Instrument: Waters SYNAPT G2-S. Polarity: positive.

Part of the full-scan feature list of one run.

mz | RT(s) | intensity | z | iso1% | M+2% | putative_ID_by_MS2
450.0177 | 741 | 4.2e4 | - | - | - |
812.4029 | 741 | 1.6e4 | - | - | - |
304.1612 | 744 | 1.2e5 | - | - | - |
416.2234 | 744 | 2.2e4 | - | - | - |
671.1894 | 744 | 1.4e4 | - | - | - |
272.1714 | 748 | 1.3e4 | 1 | 18 | - |
584.1567 | 748 | 9.7e3 | - | - | - |
775.2100 | 753 | 4.5e5 | - | - | - |
757.1994 | 753 | 8.6e4 | - | - | - |
348.0698 | 753 | 7.9e4 | 1 | 11 | - |
813.1660 | 753 | 3.9e4 | - | - | - |
778.2089 | 753 | 2.4e4 | - | - | - |
657.1209 | 753 | 1.5e4 | - | - | - |
379.1029 | 753 | 1.4e4 | - | - | - |
346.0876 | 753 | 1.2e4 | - | - | - |
789.3846 | 753 | 1.2e4 | - | - | - |
613.1583 | 757 | 8.0e6 | 1 | 34 | 18 |
484.1159 | 757 | 1.9e6 | 1 | 17 | 10 |
635.1397 | 757 | 8.0e5 | 1 | 22 | - |
355.0735 | 757 | 7.6e5 | 1 | 11 | 8 |
651.1134 | 757 | 3.7e5 | 1 | 22 | 17 |
538.1258 | 757 | 2.7e5 | 1 | 20 | - | C18H28N5O10S2+
595.1472 | 757 | 2.5e5 | - | - | - |
130.0504 | 757 | 1.9e5 | - | - | - |
307.0826 | 757 | 1.7e5 | - | - | - |
409.0838 | 757 | 1.6e5 | - | - | - |
231.0434 | 757 | 1.1e5 | - | - | - |
308.0890 | 757 | 9.0e4 | - | - | - |
275.5667 | 757 | 5.0e4 | - | - | - |
257.0765 | 757 | 3.7e4 | - | - | - |
550.1257 | 757 | 3.4e4 | - | - | - |
243.0433 | 757 | 3.4e4 | - | - | - |
177.0331 | 757 | 2.8e4 | - | - | - |
179.0487 | 757 | 2.3e4 | - | - | - |
479.2455 | 757 | 1.2e4 | - | - | - |
526.1728 | 762 | 2.4e5 | - | - | - |
486.1806 | 762 | 2.2e5 | 1 | 19 | - | C18H32NO14+
504.1911 | 762 | 1.7e5 | 1 | 19 | - |
542.1467 | 762 | 1.0e5 | - | - | - |
180.0875 | 762 | 5.0e4 | - | - | - |
325.1126 | 762 | 4.0e4 | - | - | - |
162.0762 | 762 | 3.7e4 | - | - | - |
324.1287 | 762 | 3.5e4 | - | - | - |
145.0498 | 762 | 2.4e4 | - | - | - |
342.1387 | 762 | 2.1e4 | - | - | - |
163.0605 | 762 | 1.8e4 | - | - | - |
144.0658 | 762 | 1.7e4 | - | - | - |
232.1403 | 762 | 1.3e4 | - | - | - |
633.2695 | 762 | 1.1e4 | - | - | - |
527.1574 | 766 | 4.0e6 | 1 | 19 | 4 |
543.1312 | 766 | 1.9e6 | 1 | 18 | 10 |
246.0970 | 766 | 1.7e4 | - | - | - |
508.0019 | 771 | 2.0e4 | - | - | - |
664.7831 | 771 | 1.9e4 | 2 | 66 | - |
130.0866 | 771 | 1.7e4 | - | - | - |
232.0370 | 783 | 1.7e4 | - | - | - |
771.2640 | 783 | 1.3e4 | - | - | - |
431.2349 | 783 | 1.2e4 | - | - | - |
151.0869 | 783 | 9.1e3 | - | - | - |
184.0737 | 792 | 1.9e6 | - | - | - | C5H15NO4P+
104.1075 | 792 | 7.3e4 | - | - | - |
250.0930 | 800 | 1.2e4 | - | - | - |
295.1496 | 800 | 1.1e4 | - | - | - |
542.1462 | 808 | 7.3e4 | - | - | - |
526.1723 | 808 | 4.8e4 | - | - | - |
504.1908 | 808 | 2.7e4 | - | - | - |
746.2102 | 830 | 1.1e4 | - | - | - |
825.7545 | 830 | 1.0e4 | - | - | - |
704.1985 | 834 | 1.9e5 | - | - | - |
688.2247 | 834 | 1.5e5 | - | - | - |
785.7944 | 834 | 1.4e4 | - | - | - |
763.1797 | 834 | 1.4e4 | - | - | - |
799.3825 | 834 | 1.4e4 | 1 | 45 | - |
763.4153 | 834 | 9.3e3 | - | - | - |
666.2429 | 838 | 2.8e5 | 1 | 25 | - |
648.2324 | 838 | 7.9e4 | - | - | - |
799.4775 | 838 | 4.7e4 | - | - | - |
839.3537 | 838 | 4.3e4 | - | - | - |
839.4011 | 838 | 4.3e4 | 1 | 13 | 13 |
839.5040 | 838 | 4.1e4 | - | - | - |
799.5767 | 838 | 3.8e4 | 1 | 18 | - |
839.4527 | 838 | 3.8e4 | 1 | 20 | - |
839.5530 | 838 | 3.5e4 | 1 | 12 | - |
799.5255 | 838 | 3.4e4 | - | - | - |
839.3007 | 838 | 3.2e4 | - | - | - |
799.6209 | 838 | 3.1e4 | - | - | - |
325.1121 | 838 | 2.8e4 | - | - | - |
839.2509 | 838 | 2.7e4 | - | - | - |
763.3189 | 838 | 2.4e4 | - | - | - |
763.2786 | 838 | 2.3e4 | - | - | - |
799.7629 | 838 | 2.0e4 | - | - | - |
799.3334 | 838 | 2.0e4 | 3 | 127 | - |
763.0945 | 838 | 1.9e4 | - | - | - |
839.6581 | 838 | 1.8e4 | - | - | - |
763.3646 | 838 | 1.7e4 | - | - | - |
763.2326 | 838 | 1.5e4 | - | - | - |
342.1385 | 838 | 1.5e4 | - | - | - |
763.0466 | 838 | 1.5e4 | - | - | - |
730.0462 | 838 | 1.2e4 | - | - | - |
799.8134 | 838 | 1.1e4 | - | - | - |
785.9929 | 838 | 9.7e3 | - | - | - |
839.7625 | 838 | 9.3e3 | - | - | - |
705.1830 | 843 | 1.3e6 | 1 | 23 | 12 |
689.2091 | 843 | 1.1e6 | 1 | 23 | 6 |
808.8939 | 847 | 1.4e4 | 1 | 29 | - |
808.8500 | 847 | 1.2e4 | - | - | - |
457.2018 | 868 | 9.2e3 | - | - | - |
792.0746 | 873 | 1.2e4 | 3 | 99 | - |
679.0620 | 873 | 9.7e3 | - | - | - |
679.2073 | 873 | 9.0e3 | - | - | - |
704.1986 | 876 | 1.1e5 | - | - | - |
666.2429 | 876 | 5.5e4 | - | - | - |
688.2247 | 876 | 4.4e4 | - | - | - |
791.9126 | 876 | 9.3e3 | 3 | 128 | - |
770.5652 | 890 | 1.5e4 | 3 | 111 | - |
660.7680 | 890 | 1.1e4 | - | - | - |
828.2955 | 894 | 5.8e4 | 1 | 37 | 7 |
770.7314 | 894 | 1.7e4 | 3 | 84 | - |
810.2849 | 894 | 1.3e4 | - | - | - |
660.9128 | 894 | 1.0e4 | - | - | - |
613.1572 | 897 | 1.1e4 | 1 | 31 | - |
814.0525 | 911 | 1.1e4 | - | - | - |
814.1466 | 911 | 9.8e3 | - | - | - |
746.3796 | 915 | 1.0e4 | - | - | - |
605.3079 | 920 | 4.8e4 | 2 | 57 | - |
172.1085 | 920 | 1.0e4 | - | - | - |
347.1212 | 923 | 1.3e4 | - | - | - |
832.2386 | 927 | 7.5e4 | 1 | 80 | 65 |
203.1506 | 935 | 1.7e5 | 1 | 9 | - |
266.1596 | 935 | 1.5e4 | 1 | 11 | - |
158.1293 | 935 | 1.2e4 | 1 | 10 | - |
116.0711 | 935 | 1.1e4 | 1 | 6 | - |
281.0511 | 952 | 1.3e4 | 1 | 27 | 16 |
829.6655 | 952 | 1.2e4 | 1 | 59 | - |
841.6659 | 952 | 1.0e4 | 1 | 60 | - |
815.6507 | 952 | 1.0e4 | 1 | 58 | - |
803.6496 | 952 | 9.6e3 | 1 | 53 | 18 |
843.6805 | 956 | 1.9e4 | 1 | 47 | - |
355.0696 | 956 | 1.7e4 | 1 | 37 | 23 |
817.6646 | 956 | 1.6e4 | 1 | 50 | 20 |
831.6811 | 961 | 1.6e4 | 1 | 52 | 20 |
845.6957 | 964 | 1.8e4 | 1 | 49 | 23 |
824.7673 | 964 | 9.7e3 | 1 | 47 | 14 |
684.2016 | 1013 | 6.0e4 | - | - | - |
758.2199 | 1018 | 6.7e4 | - | - | - |
686.2004 | 1018 | 3.0e4 | - | - | - |
761.2188 | 1018 | 1.8e4 | - | - | - |
759.2207 | 1035 | 4.8e4 | - | - | - |
760.2189 | 1035 | 3.9e4 | - | - | - |
685.2023 | 1047 | 3.9e4 | - | - | - |
612.1817 | 1047 | 1.3e4 | - | - | - |
687.2001 | 1059 | 1.4e4 | - | - | - |
611.1836 | 1100 | 1.6e4 | - | - | - |
